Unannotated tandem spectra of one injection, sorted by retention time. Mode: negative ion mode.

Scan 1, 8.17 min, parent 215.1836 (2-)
{"peaks": [[125.872,999],[194.987,416],[182.860,349],[157.863,258],[166.992,237],[128.995,132],[195.006,93],[116.995,85],[159.041,74],[153.128,72],[126.880,65],[60.929,63],[60.927,47],[186.998,46],[175.000,45],[197.118,40],[177.880,32],[121.686,29],[103.643,29],[222.446,29],[124.707,28]]}

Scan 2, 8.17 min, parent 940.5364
{"peaks": [[112.985,999],[702.710,226],[355.958,170],[176.799,149],[604.928,146],[141.131,140]]}

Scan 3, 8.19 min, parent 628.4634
{"peaks": [[362.238,999],[628.463,121],[215.058,105],[215.032,50],[79.956,26],[60.931,20],[301.705,19],[60.928,16],[363.242,14],[80.964,13],[472.546,11],[369.044,11],[93.997,10]]}

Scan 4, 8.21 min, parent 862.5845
{"peaks": [[711.460,999],[60.935,686],[711.606,561],[213.015,536],[772.474,291],[121.980,262],[81.089,261]]}

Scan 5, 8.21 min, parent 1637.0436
{"peaks": [[327.232,999],[301.216,884],[283.243,474],[301.709,427],[702.216,363],[302.221,286],[1555.412,281],[257.228,270],[1064.716,265],[140.011,253],[113.373,240],[198.567,219],[277.976,215],[366.192,206]]}

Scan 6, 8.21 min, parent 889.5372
{"peaks": [[61.987,999],[701.987,83],[546.810,45],[336.712,39],[192.112,38],[267.950,37],[129.877,36],[87.086,34],[397.247,34]]}

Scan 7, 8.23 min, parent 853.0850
{"peaks": [[277.218,999],[853.089,825],[307.229,551],[60.936,442],[712.576,348],[152.995,312],[78.958,264],[278.220,241],[712.422,240],[213.014,175],[301.716,165],[783.936,158],[83.098,156],[530.668,152],[112.867,150],[593.982,146],[725.178,146],[730.086,145],[425.372,144],[99.990,144],[435.006,143]]}

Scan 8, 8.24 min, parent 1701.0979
{"peaks": [[277.219,999],[327.233,814],[702.195,396],[813.537,356],[283.243,353],[967.682,219],[328.236,212],[802.743,188],[205.408,184],[160.148,168],[194.063,162],[262.614,157]]}

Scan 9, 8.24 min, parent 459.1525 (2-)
{"peaks": [[245.091,999],[459.155,275],[215.754,98],[215.780,83],[301.704,33],[60.770,20],[60.767,19],[438.989,18],[311.974,17],[134.872,17],[100.474,17],[418.988,17],[354.867,17],[93.265,17],[51.222,16],[51.701,15],[64.573,13]]}

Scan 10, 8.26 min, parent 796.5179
{"peaks": [[227.202,999],[301.218,785],[60.929,268],[257.230,215],[736.497,160],[78.958,126],[275.204,117],[203.179,112],[151.981,108],[168.043,107],[251.203,102],[295.303,86]]}

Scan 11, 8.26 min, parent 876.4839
{"peaks": [[327.233,999],[301.219,992],[60.929,807],[701.740,672],[283.246,460],[701.048,380],[701.615,373],[741.162,349],[115.848,341],[163.106,327],[65.947,298]]}

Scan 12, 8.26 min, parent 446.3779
{"peaks": [[446.377,999],[163.076,283],[215.057,84],[162.839,35],[60.931,12],[428.365,9],[425.997,6],[135.080,5]]}

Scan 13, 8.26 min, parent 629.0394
{"peaks": [[362.238,999],[629.039,333],[363.241,199],[215.037,101],[79.957,39],[215.064,35],[60.931,21],[80.964,11]]}

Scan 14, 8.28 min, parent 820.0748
{"peaks": [[820.074,999],[60.929,382],[702.267,133],[382.922,127],[361.018,123]]}

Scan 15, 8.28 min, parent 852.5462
{"peaks": [[277.218,999],[307.228,528],[301.707,238],[301.218,210],[60.927,176],[60.924,156],[152.995,133],[702.011,131],[78.958,122],[724.154,116],[701.893,107],[356.715,98],[150.063,94],[624.313,91],[95.027,80]]}

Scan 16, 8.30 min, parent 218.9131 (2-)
{"peaks": [[174.990,999],[199.000,781],[160.841,633],[178.992,605],[198.982,563],[170.988,482],[190.993,339],[175.037,278],[201.835,224],[132.990,195],[158.892,170],[129.867,170],[60.927,147],[202.888,138],[179.009,134],[159.894,128],[142.897,126],[108.990,123],[72.942,116],[201.881,111],[157.885,110],[142.993,108],[225.779,96],[136.073,96],[65.509,91]]}

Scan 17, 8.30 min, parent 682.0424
{"peaks": [[453.033,999],[682.043,486],[213.014,393],[143.011,202],[650.056,120],[60.929,96],[239.012,45],[172.883,41],[305.688,40],[253.106,37],[126.985,37]]}

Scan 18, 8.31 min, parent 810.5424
{"peaks": [[277.219,999],[265.217,955],[263.203,565],[78.958,490],[301.219,489],[302.222,399],[328.236,394],[140.011,381],[60.924,366],[702.293,339],[279.233,267],[59.013,266],[275.202,264],[327.236,252],[60.927,230],[329.243,228],[303.225,220],[168.043,204],[611.421,172],[74.940,166]]}

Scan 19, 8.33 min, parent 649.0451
{"peaks": [[649.046,999],[435.023,178],[60.929,36],[629.035,34],[367.018,17],[521.022,16],[497.457,16],[609.034,15],[387.026,15],[213.014,15],[580.049,13],[541.021,13],[86.975,12]]}

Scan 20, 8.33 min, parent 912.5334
{"peaks": [[327.234,999],[283.244,714],[701.972,618],[633.947,299],[65.046,262],[251.219,241]]}

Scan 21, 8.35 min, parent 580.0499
{"peaks": [[580.050,999],[367.036,94],[560.039,23],[60.929,19],[301.711,17],[559.036,16],[491.050,14],[510.289,9],[72.074,8],[65.979,7]]}

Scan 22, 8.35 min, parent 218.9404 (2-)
{"peaks": [[174.990,999],[199.000,708],[178.993,596],[160.842,588],[170.987,350],[198.982,330],[190.992,310],[132.990,179],[154.993,178],[175.037,176],[179.012,159],[60.930,152],[158.893,132],[142.897,132],[159.893,119],[201.835,118],[129.868,98],[103.837,90],[100.213,87],[55.283,87],[135.024,86],[125.463,84],[53.776,72]]}

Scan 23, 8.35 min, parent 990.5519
{"peaks": [[112.985,999],[703.314,355],[206.993,137],[352.369,129]]}

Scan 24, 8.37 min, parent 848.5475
{"peaks": [[215.065,999],[277.218,726],[303.233,528],[305.250,357],[279.234,305],[275.203,280],[215.039,256],[60.934,184],[301.218,91],[168.042,90],[742.876,77],[228.851,74]]}

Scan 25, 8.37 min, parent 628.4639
{"peaks": [[362.238,999],[628.463,129],[60.929,15],[60.932,15],[79.956,15],[609.022,12],[80.964,11],[487.916,11]]}

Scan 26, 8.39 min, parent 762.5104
{"peaks": [[253.217,999],[301.218,793],[277.217,389],[257.228,186],[78.958,175],[61.987,163],[168.043,126],[279.234,111],[60.928,81],[224.070,80],[301.254,70],[203.180,70],[59.013,61],[478.292,44],[73.053,39],[104.972,37],[60.931,36]]}

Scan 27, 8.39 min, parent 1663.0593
{"peaks": [[277.218,999],[327.230,542],[283.243,330],[712.422,235],[278.221,212],[328.236,209],[623.780,147],[170.640,134],[641.959,133],[520.756,131],[257.225,126],[115.716,111]]}

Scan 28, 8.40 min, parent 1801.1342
{"peaks": [[327.233,999],[216.682,859],[283.242,438],[328.236,304],[863.541,235],[301.697,181],[862.552,167],[1518.556,146],[224.069,141],[692.968,125],[369.869,120],[357.522,120],[1247.422,117]]}

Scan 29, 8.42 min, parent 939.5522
{"peaks": [[702.090,999],[327.233,691],[883.164,587],[582.217,519],[831.877,479]]}

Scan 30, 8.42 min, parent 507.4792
{"peaks": [[507.479,999],[60.929,19],[60.932,15],[230.763,13],[130.992,12],[503.899,12]]}

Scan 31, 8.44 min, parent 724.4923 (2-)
{"peaks": [[275.202,999],[215.586,906],[241.218,774],[215.613,587],[301.707,225],[60.794,196],[239.203,166],[168.043,142],[231.851,130],[216.066,127],[72.200,125],[569.092,123],[93.223,118],[63.307,116],[116.116,112]]}

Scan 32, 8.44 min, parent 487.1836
{"peaks": [[259.107,999],[73.040,811],[487.184,618],[215.092,279],[215.066,229],[85.040,115],[173.058,101],[60.925,99],[426.985,58],[466.998,37],[463.080,36],[100.052,30],[56.076,30]]}

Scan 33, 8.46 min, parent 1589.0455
{"peaks": [[327.233,999],[277.218,933],[301.705,669],[283.242,263],[1364.097,223],[701.944,217],[234.864,202],[702.075,201],[278.220,201],[118.048,191],[109.854,179]]}

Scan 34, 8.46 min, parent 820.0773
{"peaks": [[820.074,999],[281.249,432],[60.927,300],[701.869,227],[663.835,163],[568.888,155],[60.924,131]]}

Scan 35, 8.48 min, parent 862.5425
{"peaks": [[213.015,999],[702.139,889],[60.931,827],[60.928,824],[702.018,760]]}

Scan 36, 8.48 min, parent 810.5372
{"peaks": [[267.233,999],[275.203,906],[277.219,432],[60.929,432],[265.219,424],[301.220,398],[702.454,303],[301.709,285],[241.218,230],[329.252,203],[168.042,188],[140.011,176],[60.933,175],[646.601,162],[231.211,161],[340.672,158]]}

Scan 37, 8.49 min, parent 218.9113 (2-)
{"peaks": [[174.990,999],[178.992,939],[199.000,799],[198.981,681],[170.988,489],[160.842,385],[190.992,293],[175.038,268],[154.994,212],[132.990,198],[60.589,176],[158.894,169],[199.019,168],[152.997,142],[223.914,123],[62.763,119],[201.834,112],[171.004,112],[164.716,104],[50.880,95]]}

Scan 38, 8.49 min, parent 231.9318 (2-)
{"peaks": [[175.941,999],[99.925,843],[187.941,601],[115.920,553],[186.934,488],[143.951,445],[116.928,432],[100.933,378],[142.944,330],[129.936,321],[144.923,255],[84.938,201],[147.947,130],[218.668,129],[127.870,126],[218.924,108],[157.931,95],[113.941,93],[85.946,92],[141.936,81],[159.043,55],[128.928,54],[101.940,43],[137.898,42],[181.897,40],[60.588,40],[64.672,37],[83.930,36],[160.045,31],[168.071,30],[55.357,28],[64.526,27],[88.906,27],[62.096,27],[120.569,26],[122.574,26]]}

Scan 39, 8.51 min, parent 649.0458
{"peaks": [[649.046,999],[435.023,211],[629.041,35],[213.015,31],[60.931,28],[347.016,21],[580.042,18],[387.025,17],[607.293,16],[597.879,14],[208.255,12]]}

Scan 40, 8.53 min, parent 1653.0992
{"peaks": [[301.217,999],[279.232,859],[712.355,634],[303.231,554],[302.219,429],[301.649,371],[789.537,344],[217.474,290],[788.518,280],[277.214,242],[280.234,230],[469.989,219],[126.418,214],[283.778,199],[164.666,195],[125.517,191]]}

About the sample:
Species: Danio rerio
MS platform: Thermo Q Exactive HF-X Orbitrap
Study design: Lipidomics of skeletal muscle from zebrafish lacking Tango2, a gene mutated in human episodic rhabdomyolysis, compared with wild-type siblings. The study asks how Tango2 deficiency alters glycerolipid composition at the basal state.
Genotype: tango2 mutant
Time: 4 weeks
Method: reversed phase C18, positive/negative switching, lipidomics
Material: muscle
This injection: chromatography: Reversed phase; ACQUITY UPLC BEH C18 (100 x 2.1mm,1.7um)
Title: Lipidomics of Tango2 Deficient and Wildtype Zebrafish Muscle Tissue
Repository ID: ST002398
